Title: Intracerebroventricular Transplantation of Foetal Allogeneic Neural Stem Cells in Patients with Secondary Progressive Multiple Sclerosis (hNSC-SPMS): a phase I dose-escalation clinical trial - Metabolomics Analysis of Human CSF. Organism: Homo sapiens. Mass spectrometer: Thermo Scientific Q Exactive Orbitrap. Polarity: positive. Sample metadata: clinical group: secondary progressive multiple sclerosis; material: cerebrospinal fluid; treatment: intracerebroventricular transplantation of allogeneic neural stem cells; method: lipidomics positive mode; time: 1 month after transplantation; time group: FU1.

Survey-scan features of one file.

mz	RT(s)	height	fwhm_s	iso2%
169.1334	75	4.7e4	16	-
358.3029	75	4.7e4	13	-
776.2300	75	4.6e4	19	-
148.1330	75	4.4e4	15	-
373.2943	76	2.0e5	10	-
172.1330	76	8.5e4	157	-
173.1283	76	8.0e4	51	-
762.1776	76	6.5e4	16	-
483.2712	76	6.4e4	42	-
271.2262	76	5.5e4	24	-
209.0808	76	5.3e4	15	-
283.2626	76	5.0e4	23	-
187.1440	76	4.8e4	48	-
197.1283	76	4.5e4	26	-
304.2995	76	3.7e4	18	-
204.9932	76	3.6e4	13	-
157.0971	76	3.5e4	11	-
411.0097	78	6.0e4	11	-
335.1250	78	4.9e4	64	-
331.0038	78	3.4e4	13	-
260.0802	78	2.9e4	47	-
156.1019	78	2.9e4	13	-
218.1751	78	2.8e4	29	-
248.0047	79	5.3e4	15	-
205.0858	79	4.2e4	33	-
281.9515	79	3.0e4	14	-
487.1099	79	2.9e4	9	-
576.1055	79	2.8e4	9	-
486.9954	79	2.6e4	9	-
269.2471	80	5.4e4	21	-
249.1846	80	4.8e4	8	-
556.4414	80	4.1e4	8	-
168.1130	80	3.1e4	11	-
596.2230	80	2.9e4	10	-
471.0183	80	2.6e4	6	-
486.0944	81	7.5e4	6	-
404.9927	81	5.4e4	14	-
322.9896	81	5.4e4	38	-
274.2738	81	4.5e4	28	-
288.9919	81	3.8e4	11	-
183.0114	81	3.2e4	8	-
390.0169	81	2.5e4	8	-
496.3393	83	1.2e5	8	-
367.0700	83	6.3e4	46	-
263.1336	83	5.3e4	56	-
303.0771	83	5.2e4	43	-
301.1404	83	5.0e4	14	-
179.0762	83	3.7e4	13	-
198.9889	83	3.4e4	13	-
346.1256	83	3.3e4	15	-
146.1538	83	2.8e4	14	-
199.0752	83	2.7e4	11	-
200.9964	84	3.9e4	15	-
361.1015	84	3.8e4	32	-
202.0559	84	3.0e4	10	-
200.0229	84	2.8e4	9	-
348.0387	84	2.2e4	9	-
539.1276	85	1.2e5	6	-
245.1409	85	1.0e5	59	-
241.0357	85	6.1e4	31	-
169.1698	85	4.1e4	52	-
305.1090	85	3.4e4	14	-
201.0970	85	2.2e4	8	-
561.1097	87	2.2e5	6	27
522.3546	87	1.1e5	5	-
203.0875	87	4.7e4	30	-
265.1679	87	4.1e4	14	-
521.1175	88	2.1e5	9	-
597.1800	88	1.4e5	5	-
487.0923	88	1.4e5	10	-
447.0987	88	1.3e5	11	-
577.0834	88	9.7e4	8	-
557.1544	88	9.6e4	4	-
251.1634	88	7.8e4	19	-
465.1093	88	6.7e4	5	-
326.3779	88	5.5e4	5	-
399.2500	88	5.3e4	6	-
503.0654	88	5.1e4	9	-
140.9856	88	3.4e4	16	-
262.1495	88	3.3e4	14	-
405.1062	89	2.7e5	4	-
285.2422	89	2.5e5	5	-
385.2430	89	1.8e5	5	-
422.1327	89	1.5e5	7	-
618.1004	89	1.5e5	9	-
303.2526	89	9.6e4	8	-
163.0633	89	3.4e4	11	-
467.2615	89	3.1e4	14	-
167.1541	89	2.6e4	14	-
257.2108	90	4.8e4	8	-
632.1526	92	1.3e5	6	-
133.0124	92	1.1e5	10	-
192.9795	93	2.6e5	10	-
509.0921	93	1.7e5	6	-
418.1250	93	1.6e5	8	-
247.0117	93	1.4e5	11	-
286.0087	93	1.4e5	10	-
159.0326	93	1.3e5	41	-
536.2188	93	1.2e5	7	-
339.2887	93	1.2e5	15	-
291.0555	93	1.1e5	10	-
633.1503	93	1.1e5	5	-
211.9902	93	9.4e4	5	-
324.9851	93	9.0e4	8	-
522.2040	93	8.9e4	5	-
298.3462	93	8.8e4	7	-
147.0624	93	8.5e4	5	-
343.0129	93	7.8e4	7	-
525.1795	93	7.0e4	16	-
361.0247	93	6.6e4	15	-
339.0382	93	6.5e4	10	-
175.0396	93	6.5e4	6	-
230.2475	93	5.9e4	29	-
239.1487	93	4.8e4	30	-
177.1257	94	2.7e5	8	-
193.0500	94	2.6e5	6	-
170.0340	94	2.6e5	8	-
288.0783	94	2.5e5	10	-
359.0623	94	2.4e5	7	-
125.1005	94	2.3e5	8	-
289.0756	94	2.1e5	8	-
253.9962	94	2.0e5	6	-
270.0678	94	2.0e5	6	-
357.0495	94	2.0e5	18	-
271.0653	94	1.7e5	7	-
254.0138	94	1.7e5	8	-
134.6396	94	1.6e5	10	-
345.1019	94	1.5e5	7	-
438.6148	94	1.4e5	7	-
273.0269	94	1.2e5	5	-
176.9848	94	1.2e5	6	-
265.0187	94	1.2e5	11	-
345.0671	94	1.2e5	10	-
178.4756	94	1.2e5	6	-
327.0561	94	1.1e5	10	-
344.0870	94	1.1e5	6	-
268.0339	94	1.1e5	5	-
206.0443	94	1.1e5	7	-
267.9977	94	1.0e5	6	-
329.0351	94	9.9e4	7	-
291.0377	94	9.5e4	8	-
143.0550	94	8.9e4	92	-
177.1019	94	8.8e4	10	-
266.0271	94	7.4e4	8	-
150.7315	94	6.3e4	7	-
352.3205	94	5.0e4	11	-
134.0210	94	3.6e4	6	-
252.1481	95	2.6e5	6	-
472.1020	95	2.6e5	7	-
268.0887	95	2.0e5	6	-
473.0993	95	1.6e5	7	-
487.0793	95	1.6e5	4	-
208.0396	95	1.5e5	7	-
235.1177	95	1.3e5	10	-
234.0066	95	1.3e5	7	-
290.0582	95	1.2e5	8	-
339.0924	95	1.1e5	6	-
195.0678	95	1.0e5	7	-
194.0703	95	9.9e4	7	-
526.3158	95	7.7e4	43	-
482.4043	95	6.9e4	7	-
272.0473	95	6.9e4	10	-
327.1468	95	6.8e4	38	-
254.1274	95	6.6e4	7	-
203.0763	95	5.1e4	46	-
255.1075	96	1.1e5	18	-
265.2520	96	1.0e5	17	-
533.1385	96	9.9e4	10	-
295.1753	96	8.3e4	12	-
325.0224	96	8.1e4	11	-
401.1660	96	5.0e4	5	-
171.1126	96	4.4e4	40	-
361.0070	98	1.5e5	7	-
473.0811	98	1.5e5	6	-
238.0780	98	1.5e5	5	-
431.3475	98	1.3e5	6	-
239.0758	98	1.3e5	5	-
397.2925	98	1.2e5	15	-
382.0436	98	1.1e5	13	-
411.2502	98	1.1e5	13	-
471.0598	98	1.1e5	9	-
441.0831	98	8.4e4	5	-
450.0782	98	7.8e4	13	-
344.9759	98	7.4e4	5	-
448.1846	98	7.1e4	6	-
670.2426	98	4.3e4	10	-
373.2941	99	2.5e5	15	-
589.3268	99	1.7e5	5	-
332.3308	99	1.6e5	12	-
390.3205	99	1.4e5	15	-
531.2733	99	1.1e5	5	-
201.0627	100	5.0e4	7	-
483.2710	100	4.7e4	12	-
168.1017	100	4.6e4	12	-
205.0856	100	4.0e4	9	-
461.2888	100	4.0e4	7	-
186.9951	101	5.8e4	9	-
342.0714	101	4.9e4	12	-
377.1955	101	4.8e4	12	-
222.0048	101	4.5e4	6	-
262.1496	101	4.2e4	6	-
313.1431	101	3.1e4	5	-
387.3098	103	2.0e5	5	-
337.0747	103	8.2e4	11	-
613.1449	103	7.9e4	6	-
556.4413	103	5.2e4	7	-
264.1716	103	4.7e4	57	-
705.2105	103	4.6e4	11	-
279.1477	103	4.1e4	7	-
349.0000	103	3.1e4	6	-
635.1280	104	2.4e5	8	-
447.0995	104	1.7e5	7	-
651.1016	104	1.5e5	5	-
595.1360	104	1.4e5	8	-
389.0147	104	5.2e4	10	-
479.3196	104	5.1e4	11	-
206.0272	104	4.5e4	10	-
303.0772	104	4.5e4	16	-
452.3939	104	4.1e4	8	-
158.9723	104	3.6e4	7	-
299.2574	105	7.0e4	10	-
341.3051	105	6.4e4	10	-
367.0701	105	5.8e4	11	-
395.2254	105	5.4e4	12	-
344.9844	105	5.4e4	10	-
297.2782	105	5.0e4	5	-
418.2218	105	4.7e4	5	-
496.3396	106	1.6e5	9	-
539.1277	106	1.2e5	4	-
561.1101	106	1.1e5	9	-
468.3888	106	8.3e4	11	-
597.1806	106	7.7e4	10	-
512.4152	106	5.0e4	6	-
140.9855	106	4.2e4	9	-
413.2746	108	2.5e5	5	-
521.1172	108	2.2e5	12	-
146.1173	108	3.1e4	7	-
161.0657	109	1.8e5	127	-
269.9773	109	1.2e5	22	-
326.3781	109	1.0e5	10	-
482.4037	109	1.0e5	15	-
211.1438	109	7.3e4	21	-
158.0487	109	4.8e4	14	-
536.1650	110	2.5e5	6	-
265.0187	110	1.7e5	13	-
522.3548	110	1.6e5	6	-
526.4311	110	1.0e5	12	-
184.0451	110	4.7e4	14	-
570.4578	111	7.1e4	6	-
269.2470	111	5.0e4	18	-
422.1332	112	1.9e5	10	-
633.1514	112	1.1e5	9	-
218.0698	112	5.9e4	18	-
371.3019	114	2.7e5	13	-
288.0785	114	2.7e5	7	-
287.0964	114	2.6e5	11	-
289.0757	114	2.2e5	6	-
266.0865	114	2.2e5	10	-
253.0163	114	1.9e5	7	-
235.1175	114	1.8e5	6	-
385.2428	114	1.7e5	11	-
208.0397	114	1.5e5	13	-
303.2526	114	1.4e5	10	-
342.0537	114	1.3e5	9	-
193.0160	114	1.2e5	9	-
194.0472	114	9.9e4	5	-
345.1010	114	9.7e4	6	-
339.0926	114	8.2e4	5	-
195.1225	114	7.8e4	52	-
358.0508	114	6.3e4	9	-
171.0137	115	2.7e5	7	-
212.0805	115	2.5e5	7	-
252.0346	115	2.5e5	10	-
230.9804	115	2.3e5	9	-
133.0132	115	2.3e5	9	-
303.0543	115	2.3e5	9	-
230.9979	115	2.3e5	7	-
192.9796	115	2.3e5	6	-
522.2039	115	2.1e5	6	-
177.1255	115	2.0e5	7	-
153.0032	115	2.0e5	10	-
252.1480	115	1.9e5	7	-
152.0234	115	1.9e5	9	-
308.0255	115	1.9e5	7	-
433.0836	115	1.8e5	6	-
270.0683	115	1.7e5	5	-
324.9858	115	1.5e5	15	-
134.6395	115	1.5e5	9	-
445.3798	115	1.4e5	4	-
194.0297	115	1.4e5	7	-
463.4075	115	1.3e5	9	-
147.0623	115	1.3e5	15	-
170.0340	115	1.2e5	9	-
253.9962	115	1.2e5	9	-
271.0654	115	1.2e5	6	-
254.0138	115	1.1e5	12	-
290.0579	115	1.1e5	5	-
438.6157	115	1.1e5	12	-
339.0384	115	1.1e5	11	-
178.4757	115	1.0e5	5	-
291.0555	115	1.0e5	7	-
329.0352	115	9.7e4	17	-
286.0089	115	8.5e4	11	-
437.2718	115	8.1e4	26	-
345.0854	115	4.9e4	5	-
239.0757	116	1.8e5	9	-
181.0709	116	1.5e5	5	-
345.0673	116	1.2e5	13	-
263.1336	116	6.8e4	32	-
198.2043	116	5.3e4	42	-
745.2175	117	2.3e5	10	-
709.1469	117	2.2e5	4	-
706.1895	117	1.9e5	6	-
342.9977	117	8.8e4	9	-
352.3199	117	8.8e4	12	-
579.0709	117	8.3e4	6	-
383.0443	117	7.2e4	10	-
401.0751	119	2.5e5	10	-
605.1775	119	2.5e5	5	-
487.1654	119	2.5e5	5	-
326.9650	119	2.4e5	5	-
487.1462	119	2.4e5	5	-
344.9763	119	2.0e5	5	-
523.0684	119	2.0e5	9	-
382.0435	119	1.7e5	10	-
342.0172	119	1.5e5	10	-
343.0137	119	1.1e5	10	-
545.0798	119	1.0e5	7	-
361.0068	119	8.6e4	5	-
419.0847	119	8.4e4	9	-
238.0780	120	2.1e5	11	-
471.0595	120	1.6e5	7	-
491.1252	120	1.3e5	7	-
567.1170	120	1.2e5	5	-
635.1268	120	1.1e5	6	-
526.3166	120	8.7e4	10	-
408.1163	120	8.2e4	27	-
475.1853	120	7.1e4	7	-
438.3785	120	6.0e4	11	-
597.1145	120	5.5e4	9	-
589.3271	121	2.2e5	5	-
466.1043	121	1.5e5	6	-
595.1367	121	9.7e4	7	-
203.0762	121	5.3e4	14	-
332.1189	122	6.9e4	9	-
341.3050	123	1.0e5	17	-
239.1484	123	6.3e4	26	-
540.4466	123	5.0e4	7	-
274.2734	123	4.0e4	7	-
563.0909	125	1.3e5	9	-
158.0123	125	4.9e4	9	-
387.3096	126	2.1e5	6	-
452.3941	126	6.8e4	10	-
187.1439	126	4.0e4	15	-
724.4081	128	2.1e5	5	-
370.8983	128	1.6e5	12	-
659.2877	128	1.5e5	9	-
778.2085	128	1.5e5	5	-
354.3354	128	8.8e4	9	-
336.3257	128	6.6e4	20	-
329.0067	128	5.1e4	17	-
261.1481	128	5.0e4	11	-
553.8124	130	2.6e5	7	-
281.0424	130	2.5e5	12	-
612.2166	130	1.8e5	6	-
209.0286	130	1.6e5	5	-
210.9905	130	1.4e5	6	-
370.3549	130	1.3e5	7	-
287.0966	130	1.3e5	10	-
371.9013	130	1.3e5	7	-
288.0790	130	1.2e5	9	-
554.5290	130	1.2e5	10	-
222.9705	130	7.2e4	9	-
299.2572	130	5.6e4	14	-
158.9722	130	5.2e4	15	-
610.2380	131	1.5e5	11	-
507.0651	131	1.4e5	9	-
267.9979	131	1.2e5	10	-
619.1399	131	1.1e5	7	-
266.9870	131	1.1e5	7	-
248.9875	131	9.5e4	7	-
489.0546	131	5.6e4	24	-
168.1017	131	5.4e4	15	-
269.2109	131	4.6e4	66	-
584.1549	132	2.2e5	9	-
655.1936	132	1.5e5	6	-
478.3878	132	1.4e5	14	-
299.0852	132	1.0e5	7	-
476.0035	132	9.9e4	10	-
435.2564	132	9.7e4	9	-
563.1646	132	7.0e4	9	-
723.1416	135	2.7e5	5	-
685.1856	135	1.8e5	5	-
644.1878	135	1.0e5	6	-
526.0947	136	1.2e5	16	-
238.0777	137	2.2e5	7	-
239.0758	137	2.2e5	5	-
522.2039	137	1.9e5	7	-
181.0709	137	1.9e5	6	-
498.1671	137	1.9e5	5	-
